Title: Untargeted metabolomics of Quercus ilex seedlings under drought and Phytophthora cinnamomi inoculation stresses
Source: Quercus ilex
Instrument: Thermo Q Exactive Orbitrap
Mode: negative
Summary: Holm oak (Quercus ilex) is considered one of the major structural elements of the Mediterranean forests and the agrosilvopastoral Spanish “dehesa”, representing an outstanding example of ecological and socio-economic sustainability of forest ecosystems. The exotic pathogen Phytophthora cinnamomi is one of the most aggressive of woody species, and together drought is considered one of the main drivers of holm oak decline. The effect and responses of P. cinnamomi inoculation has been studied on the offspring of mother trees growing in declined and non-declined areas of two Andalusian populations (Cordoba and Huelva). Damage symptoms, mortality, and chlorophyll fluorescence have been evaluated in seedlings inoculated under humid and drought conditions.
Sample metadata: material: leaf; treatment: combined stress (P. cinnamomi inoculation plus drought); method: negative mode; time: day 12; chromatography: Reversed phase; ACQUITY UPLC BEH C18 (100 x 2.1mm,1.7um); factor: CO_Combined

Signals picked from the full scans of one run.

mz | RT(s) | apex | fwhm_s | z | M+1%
162.839 | 28 | 3.4e6 | 2 | - | -
323.902 | 28 | 2.4e6 | 1 | - | -
325.900 | 28 | 2.2e6 | 1 | - | -
244.023 | 28 | 2.0e6 | 2 | - | -
339.897 | 28 | 1.6e6 | 2 | - | -
180.921 | 28 | 1.6e6 | 2 | - | -
391.076 | 28 | 1.1e6 | 2 | - | -
216.572 | 28 | 1.1e6 | 1 | - | -
213.509 | 28 | 1.0e6 | 2 | - | -
356.120 | 28 | 1.0e6 | 1 | - | -
266.004 | 28 | 9.3e5 | 1 | - | -
105.019 | 29 | 8.7e6 | 2 | - | -
78.959 | 29 | 6.4e6 | 3 | - | -
351.110 | 29 | 5.9e6 | 2 | - | -
359.119 | 29 | 5.4e6 | 2 | - | -
285.019 | 29 | 4.6e6 | 2 | - | -
369.084 | 29 | 4.3e6 | 2 | - | -
382.104 | 29 | 4.2e6 | 2 | - | -
147.030 | 29 | 4.0e6 | 1 | - | -
336.098 | 29 | 3.8e6 | 1 | - | -
262.986 | 29 | 3.5e6 | 2 | - | -
413.110 | 29 | 3.5e6 | 2 | - | -
260.980 | 29 | 3.4e6 | 2 | - | -
258.982 | 29 | 3.0e6 | 2 | - | -
326.109 | 29 | 2.8e6 | 2 | - | -
394.103 | 29 | 2.8e6 | 2 | - | -
279.048 | 29 | 1.5e6 | 2 | - | -
164.039 | 29 | 1.4e6 | 2 | - | -
289.905 | 29 | 1.2e6 | 2 | - | -
233.043 | 29 | 1.1e6 | 2 | - | -
78.919 | 29 | 1.0e6 | 2 | - | -
397.079 | 29 | 9.1e6 | 1 | - | -
366.108 | 29 | 8.1e6 | 2 | - | -
381.084 | 29 | 5.3e6 | 2 | - | -
331.088 | 29 | 5.1e6 | 2 | - | -
397.115 | 29 | 4.9e6 | 2 | - | -
226.057 | 29 | 4.6e6 | 2 | - | -
338.078 | 29 | 3.7e6 | 2 | - | -
259.022 | 29 | 3.5e6 | 2 | - | -
424.114 | 29 | 3.4e6 | 1 | - | -
427.126 | 29 | 3.0e6 | 2 | - | -
396.083 | 29 | 2.8e6 | 1 | - | -
298.114 | 29 | 2.3e6 | 2 | - | -
176.057 | 29 | 2.2e6 | 2 | - | -
152.996 | 29 | 1.4e6 | 1 | - | -
427.090 | 29 | 1.3e6 | 1 | - | -
285.009 | 29 | 1.2e6 | 1 | - | -
541.138 | 29 | 1.1e6 | 1 | - | -
396.119 | 29 | 1.0e6 | 2 | - | -
278.981 | 29 | 6.7e6 | 2 | - | -
85.029 | 29 | 6.7e6 | 2 | - | -
307.034 | 29 | 6.4e6 | 2 | - | -
325.114 | 29 | 5.5e6 | 2 | - | -
181.072 | 29 | 5.2e6 | 2 | - | -
563.182 | 29 | 5.0e6 | 2 | - | -
197.022 | 29 | 4.9e6 | 2 | - | -
283.049 | 29 | 4.8e6 | 2 | - | -
263.017 | 29 | 4.7e6 | 2 | - | -
335.039 | 29 | 4.7e6 | 1 | - | -
471.135 | 29 | 4.4e6 | 1 | - | -
472.167 | 29 | 3.8e6 | 1 | - | -
75.009 | 29 | 3.4e6 | 8 | - | -
259.013 | 29 | 3.4e6 | 2 | - | -
475.130 | 29 | 3.4e6 | 1 | - | -
337.044 | 29 | 2.9e6 | 1 | - | -
187.037 | 29 | 2.8e6 | 3 | - | -
243.018 | 29 | 2.4e6 | 2 | - | -
98.964 | 29 | 2.4e6 | 2 | - | -
235.046 | 29 | 2.3e6 | 4 | - | -
305.028 | 29 | 2.2e6 | 1 | - | -
103.004 | 29 | 2.2e6 | 3 | - | -
176.936 | 29 | 2.1e6 | 2 | - | -
393.081 | 29 | 2.0e6 | 2 | - | -
441.105 | 29 | 1.9e6 | 1 | - | -
255.072 | 29 | 1.8e6 | 2 | - | -
251.041 | 29 | 1.8e6 | 3 | - | -
455.122 | 29 | 1.4e6 | 2 | - | -
458.151 | 29 | 1.2e6 | 2 | - | -
261.028 | 29 | 9.0e5 | 2 | - | -
405.125 | 29 | 8.6e5 | 2 | - | -
151.061 | 29 | 8.2e6 | 2 | - | -
323.079 | 29 | 6.5e6 | 1 | - | -
149.009 | 29 | 6.1e6 | 2 | - | -
213.017 | 29 | 5.3e6 | 2 | - | -
138.971 | 29 | 4.9e6 | 1 | - | -
197.066 | 29 | 3.9e6 | 2 | - | -
99.009 | 29 | 3.9e6 | 9 | - | -
288.987 | 29 | 3.7e6 | 1 | - | -
447.135 | 29 | 3.1e6 | 2 | - | -
321.013 | 29 | 2.8e6 | 2 | - | -
409.078 | 29 | 2.8e6 | 2 | - | -
73.029 | 29 | 2.8e6 | 3 | - | -
196.976 | 29 | 2.8e6 | 2 | - | -
189.040 | 29 | 2.3e6 | 4 | - | -
90.028 | 29 | 1.9e6 | 2 | - | -
477.146 | 29 | 1.7e6 | 1 | - | -
203.031 | 29 | 1.7e6 | 3 | - | -
95.014 | 29 | 1.6e6 | 2 | - | -
97.959 | 29 | 1.4e6 | 3 | - | -
83.014 | 29 | 1.4e6 | 6 | - | -
